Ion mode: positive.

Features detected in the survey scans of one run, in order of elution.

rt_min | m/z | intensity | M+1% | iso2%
4.19 | 563.775 | 7.0e4 | - | -
4.19 | 568.937 | 6.9e4 | - | -
4.19 | 649.585 | 6.2e4 | - | -
4.19 | 789.083 | 5.9e4 | - | -
4.19 | 562.638 | 5.9e4 | - | -
4.19 | 657.737 | 5.9e4 | 66 | -
4.19 | 649.735 | 5.6e4 | - | -
4.19 | 661.570 | 5.5e4 | - | -
4.19 | 556.207 | 5.5e4 | - | -
4.19 | 781.073 | 5.2e4 | - | -
4.19 | 664.247 | 5.2e4 | - | -
4.19 | 779.084 | 5.1e4 | - | -
4.19 | 559.931 | 5.1e4 | - | -
4.19 | 652.086 | 4.8e4 | - | -
4.19 | 787.893 | 4.6e4 | - | -
4.19 | 555.928 | 4.5e4 | - | -
4.19 | 570.206 | 4.4e4 | - | -
4.19 | 797.894 | 4.2e4 | - | -
4.19 | 649.232 | 4.2e4 | - | -
4.19 | 648.226 | 4.1e4 | - | -
4.19 | 654.882 | 4.0e4 | - | -
4.19 | 658.383 | 4.0e4 | - | -
4.19 | 562.207 | 4.0e4 | - | -
4.19 | 561.935 | 3.9e4 | - | -
4.19 | 579.331 | 3.7e4 | - | -
4.19 | 664.907 | 3.7e4 | - | -
4.19 | 980.352 | 3.7e4 | - | -
4.19 | 551.055 | 3.5e4 | - | -
4.19 | 663.244 | 3.3e4 | - | -
4.19 | 656.589 | 3.2e4 | 97 | -
4.19 | 573.331 | 3.1e4 | - | -
4.19 | 671.392 | 2.9e4 | - | -
4.19 | 574.938 | 9.7e4 | - | -
4.19 | 659.753 | 9.3e4 | - | -
4.19 | 575.640 | 9.1e4 | - | -
4.19 | 668.080 | 7.9e4 | 64 | -
4.19 | 562.352 | 7.5e4 | - | -
4.19 | 667.254 | 7.3e4 | 103 | -
4.19 | 569.638 | 7.1e4 | - | -
4.19 | 578.789 | 6.2e4 | - | -
4.19 | 569.207 | 6.2e4 | - | -
4.19 | 563.625 | 5.8e4 | - | -
4.19 | 567.936 | 5.7e4 | - | -
4.19 | 661.070 | 5.6e4 | 127 | -
4.19 | 788.886 | 5.5e4 | - | -
4.19 | 575.928 | 5.3e4 | - | -
4.19 | 788.096 | 5.2e4 | - | -
4.19 | 659.915 | 5.2e4 | - | -
4.19 | 666.756 | 4.7e4 | 177 | -
4.19 | 571.938 | 4.7e4 | - | -
4.19 | 578.091 | 4.5e4 | - | -
4.19 | 796.897 | 4.4e4 | - | -
4.19 | 797.687 | 4.4e4 | - | -
4.19 | 572.496 | 4.4e4 | - | -
4.19 | 579.489 | 4.3e4 | - | -
4.19 | 678.919 | 4.1e4 | - | -
4.19 | 789.283 | 4.0e4 | - | -
4.19 | 578.486 | 3.7e4 | - | -
4.19 | 568.088 | 3.6e4 | - | -
4.19 | 805.495 | 3.5e4 | - | -
4.19 | 573.483 | 3.4e4 | - | -
4.19 | 568.234 | 3.4e4 | - | -
4.19 | 788.293 | 3.4e4 | - | -
4.19 | 797.098 | 3.3e4 | - | -
4.19 | 665.742 | 3.2e4 | - | -
4.19 | 661.885 | 2.9e4 | 95 | -
4.19 | 992.603 | 2.4e4 | - | -
4.20 | 581.510 | 8.4e4 | - | -
4.20 | 581.794 | 7.9e4 | - | -
4.20 | 581.219 | 7.8e4 | - | -
4.20 | 574.789 | 7.7e4 | - | -
4.20 | 581.361 | 7.6e4 | - | -
4.20 | 569.493 | 7.0e4 | - | -
4.20 | 674.260 | 6.9e4 | 90 | -
4.20 | 576.488 | 6.6e4 | - | -
4.20 | 582.637 | 6.3e4 | - | -
4.20 | 582.794 | 5.9e4 | - | -
4.20 | 674.920 | 5.8e4 | 162 | -
4.20 | 578.925 | 5.4e4 | - | -
4.20 | 566.205 | 5.3e4 | - | -
4.20 | 580.799 | 5.3e4 | - | -
4.20 | 582.214 | 5.2e4 | - | -
4.20 | 570.060 | 5.1e4 | - | -
4.20 | 587.098 | 4.9e4 | - | -
4.20 | 576.634 | 4.7e4 | - | -
4.20 | 806.696 | 4.7e4 | - | -
4.20 | 572.789 | 4.6e4 | - | -
4.20 | 648.399 | 4.5e4 | - | -
4.20 | 585.215 | 4.5e4 | - | -
4.20 | 580.514 | 4.3e4 | - | -
4.20 | 578.641 | 4.3e4 | - | -
4.20 | 675.600 | 4.2e4 | - | -
4.20 | 671.748 | 4.1e4 | 111 | -
4.20 | 580.944 | 4.0e4 | - | -
4.20 | 796.703 | 4.0e4 | - | -
4.20 | 678.752 | 3.7e4 | - | -
4.20 | 575.357 | 3.6e4 | - | -
4.20 | 592.342 | 3.4e4 | - | -
4.20 | 669.391 | 3.4e4 | - | -
4.20 | 676.898 | 3.4e4 | - | -
4.20 | 815.302 | 3.4e4 | - | -
4.20 | 680.399 | 3.1e4 | - | -
4.20 | 583.337 | 3.1e4 | - | -
4.20 | 798.680 | 2.8e4 | - | -
4.20 | 686.401 | 2.2e4 | - | -
4.20 | 587.654 | 9.6e4 | - | -
4.20 | 588.220 | 9.4e4 | - | -
4.20 | 588.360 | 7.9e4 | - | -
4.20 | 681.763 | 7.8e4 | - | -
4.20 | 582.073 | 7.7e4 | - | -
4.20 | 682.255 | 7.5e4 | 94 | -
4.20 | 575.073 | 7.0e4 | - | -
4.20 | 682.756 | 6.7e4 | 126 | -
4.20 | 681.602 | 6.1e4 | 72 | -
4.20 | 676.079 | 6.1e4 | - | -
4.20 | 675.910 | 6.1e4 | - | -
4.20 | 581.090 | 5.8e4 | - | -
4.20 | 588.502 | 5.7e4 | - | -
4.20 | 586.948 | 5.6e4 | - | -
4.20 | 586.801 | 5.6e4 | - | -
4.20 | 593.103 | 5.3e4 | - | -
4.20 | 674.760 | 4.9e4 | 157 | -
4.20 | 683.420 | 4.8e4 | - | -
4.20 | 587.947 | 4.4e4 | - | -
4.20 | 585.077 | 4.3e4 | - | -
4.20 | 593.249 | 4.2e4 | - | -
4.20 | 683.585 | 3.7e4 | - | -
4.20 | 815.499 | 3.6e4 | - | -
4.20 | 689.594 | 3.5e4 | - | -
4.20 | 686.258 | 3.4e4 | - | -
4.20 | 676.739 | 3.3e4 | - | -
4.20 | 824.108 | 3.2e4 | - | -
4.20 | 584.341 | 3.1e4 | - | -
4.20 | 597.497 | 3.1e4 | - | -
4.20 | 598.347 | 3.1e4 | - | -
4.20 | 589.342 | 3.0e4 | - | -
4.20 | 806.296 | 3.0e4 | - | -
4.20 | 683.901 | 2.8e4 | 112 | -
4.20 | 681.419 | 2.6e4 | - | -
4.20 | 693.765 | 2.5e4 | - | -
4.20 | 815.697 | 2.4e4 | - | -
4.21 | 593.801 | 9.5e4 | 60 | -
4.21 | 594.649 | 7.2e4 | - | -
4.21 | 689.756 | 7.0e4 | 47 | -
4.21 | 594.511 | 6.8e4 | - | -
4.21 | 600.102 | 6.5e4 | - | -
4.21 | 587.801 | 6.5e4 | - | -
4.21 | 594.082 | 5.5e4 | - | -
4.21 | 587.367 | 5.4e4 | - | -
4.21 | 690.756 | 5.4e4 | - | -
4.21 | 597.798 | 5.0e4 | - | -
4.21 | 600.653 | 5.0e4 | - | -
4.21 | 588.796 | 4.9e4 | - | -
4.21 | 689.108 | 4.9e4 | 95 | -
4.21 | 690.586 | 4.4e4 | - | -
4.21 | 696.274 | 4.3e4 | 75 | -
4.21 | 597.648 | 4.2e4 | - | -
4.21 | 601.501 | 4.1e4 | 55 | -
4.21 | 599.668 | 4.0e4 | - | -
4.21 | 697.925 | 3.9e4 | 77 | -
4.21 | 590.803 | 3.7e4 | - | -
4.21 | 601.349 | 3.7e4 | 63 | -
4.21 | 696.438 | 3.7e4 | 81 | -
4.21 | 599.810 | 3.5e4 | - | -
4.21 | 604.349 | 3.4e4 | 60 | -
4.21 | 594.950 | 3.4e4 | - | -
4.21 | 688.931 | 3.3e4 | - | -
4.21 | 598.497 | 3.2e4 | - | -
4.21 | 592.954 | 3.1e4 | - | -
4.21 | 823.311 | 3.0e4 | - | -
4.21 | 590.951 | 3.0e4 | - | -
4.21 | 823.115 | 2.8e4 | - | -
4.21 | 596.955 | 2.8e4 | - | -
4.21 | 687.255 | 2.6e4 | 107 | -
4.21 | 832.918 | 2.4e4 | - | -
4.21 | 596.806 | 2.2e4 | - | -
4.21 | 600.803 | 6.9e4 | - | -
4.21 | 600.231 | 6.3e4 | - | -
4.21 | 606.522 | 5.9e4 | - | -
4.21 | 606.665 | 5.6e4 | - | -
4.21 | 606.380 | 5.3e4 | - | -
4.21 | 593.654 | 5.2e4 | - | -
4.21 | 600.374 | 4.8e4 | - | -
4.21 | 599.951 | 4.7e4 | - | -
4.21 | 605.809 | 4.4e4 | - | -
4.21 | 601.083 | 4.2e4 | - | -
4.21 | 597.657 | 4.0e4 | - | -
4.21 | 703.776 | 3.7e4 | 91 | -
4.21 | 696.932 | 3.5e4 | 176 | -
4.21 | 595.078 | 3.4e4 | - | -
4.21 | 705.433 | 3.2e4 | - | -
4.21 | 824.508 | 3.1e4 | - | -
4.21 | 833.111 | 3.1e4 | - | -
4.21 | 824.303 | 3.1e4 | - | -
4.21 | 607.502 | 3.0e4 | - | -
4.21 | 610.355 | 3.0e4 | - | -
4.21 | 692.404 | 2.7e4 | - | -
4.21 | 703.938 | 2.6e4 | 128 | -
4.21 | 604.649 | 2.6e4 | - | -
4.21 | 614.372 | 2.4e4 | - | -
4.21 | 603.654 | 2.3e4 | - | -
4.21 | 705.599 | 2.1e4 | - | -
4.21 | 609.501 | 1.7e4 | - | -
4.22 | 600.944 | 5.9e4 | - | -
4.22 | 612.667 | 5.8e4 | - | -
4.22 | 607.231 | 5.1e4 | - | -
4.22 | 613.378 | 4.5e4 | - | -
4.22 | 613.658 | 4.0e4 | - | -
4.22 | 607.089 | 3.9e4 | - | -
4.22 | 704.438 | 3.8e4 | - | -
4.22 | 607.371 | 3.7e4 | - | -
4.22 | 705.266 | 3.7e4 | - | -
4.22 | 606.810 | 3.5e4 | - | -
4.22 | 711.939 | 3.5e4 | 67 | -
4.22 | 619.661 | 3.4e4 | - | -
4.22 | 605.960 | 3.1e4 | - | -
4.22 | 611.963 | 3.0e4 | - | -
4.22 | 601.223 | 2.9e4 | - | -
4.22 | 607.938 | 2.9e4 | - | -
4.22 | 607.652 | 2.9e4 | - | -
4.22 | 613.228 | 2.8e4 | - | -
4.22 | 711.279 | 2.7e4 | 140 | -
4.22 | 614.225 | 2.6e4 | - | -
4.22 | 712.104 | 2.5e4 | 94 | -
4.22 | 606.110 | 2.4e4 | - | -
4.22 | 841.714 | 2.3e4 | - | -
4.22 | 840.917 | 2.2e4 | - | -
4.22 | 833.315 | 2.1e4 | - | -
4.22 | 609.812 | 2.1e4 | - | -
4.22 | 294.089 | 1.9e4 | - | -
4.22 | 609.960 | 1.8e4 | - | -
4.22 | 614.507 | 1.8e4 | - | -
4.22 | 617.358 | 1.5e4 | - | -
4.23 | 612.812 | 5.9e4 | 46 | -
4.23 | 431.132 | 5.4e4 | - | -
4.23 | 612.965 | 4.8e4 | - | -
4.23 | 619.817 | 4.4e4 | - | -
4.23 | 619.671 | 4.4e4 | - | -
4.23 | 619.099 | 3.6e4 | - | -
4.23 | 719.283 | 3.3e4 | 53 | -
4.23 | 612.526 | 3.0e4 | - | -
4.23 | 624.687 | 2.9e4 | - | -
4.23 | 607.796 | 2.9e4 | - | -
4.23 | 624.826 | 2.8e4 | - | -
4.23 | 625.958 | 2.8e4 | - | -
4.23 | 711.126 | 2.8e4 | 76 | -
4.23 | 626.097 | 2.8e4 | - | -
4.23 | 612.114 | 2.8e4 | - | -
4.23 | 612.262 | 2.6e4 | - | -
4.23 | 625.667 | 2.4e4 | - | -
4.23 | 712.605 | 2.4e4 | - | -
4.23 | 620.511 | 2.3e4 | - | -
4.23 | 613.098 | 2.3e4 | - | -
4.23 | 626.367 | 2.2e4 | - | -
4.23 | 620.363 | 2.2e4 | - | -
4.23 | 615.964 | 2.2e4 | - | -
4.23 | 619.385 | 2.1e4 | - | -
4.23 | 718.284 | 2.0e4 | 101 | -
4.23 | 718.450 | 2.0e4 | - | -
4.23 | 622.661 | 1.8e4 | - | -
4.23 | 850.514 | 1.7e4 | - | -
4.23 | 433.132 | 1.6e4 | - | -
4.23 | 622.508 | 1.6e4 | - | -
4.23 | 858.534 | 1.6e4 | - | -
4.23 | 860.516 | 1.5e4 | - | -
4.23 | 629.512 | 1.4e4 | - | -
4.23 | 625.390 | 4.1e4 | - | -
4.23 | 618.815 | 3.4e4 | - | -
4.23 | 625.532 | 3.3e4 | - | -
4.23 | 619.244 | 3.1e4 | - | -
4.23 | 726.447 | 2.6e4 | - | -
4.23 | 719.109 | 2.6e4 | 75 | -
4.23 | 624.540 | 2.3e4 | - | -
4.23 | 632.245 | 2.2e4 | - | -
4.23 | 631.398 | 2.0e4 | - | -
4.23 | 625.117 | 2.0e4 | - | -
4.23 | 626.515 | 1.9e4 | - | -
4.23 | 726.282 | 1.8e4 | - | -
4.23 | 859.322 | 1.7e4 | - | -
4.23 | 624.970 | 1.7e4 | - | -
4.23 | 741.125 | 1.3e4 | - | -
4.23 | 740.461 | 1.3e4 | - | -
4.24 | 631.824 | 3.5e4 | - | -
4.24 | 632.388 | 3.1e4 | - | -
4.24 | 637.832 | 2.6e4 | - | -
4.24 | 630.833 | 2.1e4 | - | -
4.24 | 741.292 | 1.8e4 | - | -
4.24 | 638.115 | 1.8e4 | - | -
4.24 | 626.661 | 1.7e4 | - | -
4.24 | 632.955 | 1.7e4 | - | -
4.24 | 113.963 | 1.5e4 | - | -
4.24 | 644.393 | 1.4e4 | - | -
4.24 | 733.295 | 1.4e4 | 115 | -
4.24 | 637.276 | 1.4e4 | - | -
4.24 | 643.978 | 1.2e4 | - | -
4.24 | 637.979 | 2.5e4 | - | -
4.24 | 644.126 | 1.7e4 | - | -
4.24 | 255.945 | 1.2e4 | - | -
4.24 | 657.402 | 1.1e4 | - | -
4.24 | 645.526 | 1.0e4 | - | -
4.24 | 651.254 | 8.5e3 | - | -
4.25 | 770.476 | 7.1e3 | - | -
4.26 | 734.465 | 2.0e4 | 46 | -
4.26 | 756.444 | 1.1e4 | 51 | -
4.27 | 246.241 | 9.8e4 | 16 | -
4.27 | 479.142 | 3.5e4 | 21 | 106
4.27 | 470.135 | 1.3e4 | 23 | 90
4.29 | 290.074 | 9.3e3 | - | -
4.29 | 202.216 | 8.3e3 | - | -
4.31 | 261.110 | 5.7e4 | 12 | -
4.35 | 199.183 | 1.4e4 | - | -
4.35 | 262.239 | 1.0e4 | - | -
4.38 | 412.283 | 8.2e3 | 38 | -
4.40 | 246.151 | 4.1e4 | 13 | 4
4.43 | 181.086 | 7.6e3 | - | -
4.44 | 255.945 | 1.1e4 | - | -
4.45 | 255.942 | 1.3e4 | - | -
4.46 | 143.997 | 3.2e4 | - | -
4.51 | 279.093 | 5.9e4 | - | -
4.51 | 298.042 | 4.4e4 | - | -
4.51 | 362.886 | 3.0e4 | - | -
4.51 | 198.939 | 1.9e4 | - | -
4.51 | 316.051 | 1.3e4 | - | -
4.51 | 318.875 | 1.3e4 | - | -
4.54 | 160.987 | 9.2e3 | - | -
4.54 | 143.996 | 3.3e4 | - | -
4.56 | 557.219 | 7.8e3 | 27 | -
4.59 | 232.930 | 7.0e3 | - | -
4.62 | 367.132 | 7.4e3 | - | -
4.63 | 367.136 | 7.2e3 | - | -
4.65 | 250.177 | 1.4e4 | - | -
4.69 | 271.188 | 1.1e4 | - | -
4.70 | 128.019 | 1.1e4 | - | -
4.70 | 255.945 | 1.2e4 | - | -
4.70 | 272.933 | 9.2e3 | - | -
4.71 | 225.195 | 4.2e4 | - | -
4.73 | 292.153 | 1.9e4 | - | -
4.75 | 128.950 | 1.5e4 | - | -
4.75 | 156.041 | 1.0e4 | 16 | -
4.77 | 236.999 | 6.9e3 | - | -
4.77 | 232.927 | 7.5e3 | - | -
4.78 | 158.027 | 2.9e4 | - | -
4.79 | 260.166 | 1.3e4 | - | -
4.80 | 130.966 | 3.1e4 | - | -
4.80 | 272.933 | 8.3e3 | - | -
4.80 | 110.008 | 1.8e4 | - | -
4.80 | 123.040 | 1.4e4 | - | -
4.81 | 272.936 | 8.8e3 | - | -
4.83 | 244.638 | 3.7e4 | - | -
4.83 | 493.244 | 1.7e4 | 27 | -
4.83 | 235.633 | 1.5e4 | - | -
4.83 | 337.249 | 9.3e3 | 23 | -
4.83 | 224.124 | 4.0e4 | - | -
4.83 | 447.240 | 2.3e4 | 26 | -
4.83 | 431.274 | 2.0e4 | 27 | -
4.83 | 233.130 | 1.6e4 | 31 | -
4.83 | 493.249 | 1.6e4 | 28 | -
4.83 | 488.269 | 1.0e4 | 31 | -
4.83 | 226.628 | 9.3e3 | - | -
4.86 | 309.129 | 1.2e4 | 20 | -
4.86 | 365.276 | 7.0e3 | 21 | -
4.88 | 239.966 | 8.7e3 | 22 | -
4.89 | 275.277 | 6.3e4 | 7 | -
4.89 | 274.442 | 2.1e4 | - | -
4.90 | 299.183 | 3.8e4 | 13 | -
4.90 | 255.942 | 1.2e4 | - | -
4.92 | 255.945 | 1.2e4 | - | -
4.93 | 97.992 | 4.7e4 | - | -
4.93 | 142.976 | 3.9e4 | - | -
4.93 | 272.936 | 8.9e3 | - | -
4.94 | 208.943 | 7.2e3 | - | -
4.95 | 291.272 | 1.5e4 | 11 | -
4.97 | 344.219 | 7.9e3 | - | -
4.98 | 245.080 | 7.5e3 | - | -
4.98 | 245.077 | 7.6e3 | - | -
4.99 | 82.014 | 7.1e3 | - | -
5.01 | 232.927 | 9.5e4 | - | -
5.01 | 279.093 | 5.4e4 | 16 | -
5.01 | 298.042 | 4.0e4 | - | -
5.01 | 88.951 | 2.5e4 | - | -
5.01 | 188.918 | 1.4e4 | - | -
5.01 | 101.950 | 1.3e4 | - | -
5.01 | 318.875 | 1.2e4 | - | -
5.01 | 316.052 | 1.1e4 | - | -
5.01 | 316.931 | 9.5e3 | - | -
5.02 | 214.090 | 5.0e4 | - | -
5.02 | 167.012 | 1.7e4 | - | -
5.02 | 184.002 | 1.4e4 | - | -
5.02 | 158.961 | 1.2e4 | - | -
5.02 | 272.936 | 1.0e4 | - | -
5.02 | 272.257 | 9.8e3 | - | -
5.03 | 255.942 | 1.4e4 | - | -
5.06 | 200.236 | 1.7e4 | - | -
5.08 | 288.291 | 2.9e4 | - | -
5.10 | 535.205 | 3.4e4 | 20 | 101
5.10 | 318.105 | 1.4e4 | 15 | 48
5.11 | 491.228 | 7.7e4 | 23 | 50
5.11 | 215.158 | 6.5e4 | 11 | -
5.14 | 254.246 | 1.0e4 | - | -
5.15 | 214.250 | 9.7e3 | - | -
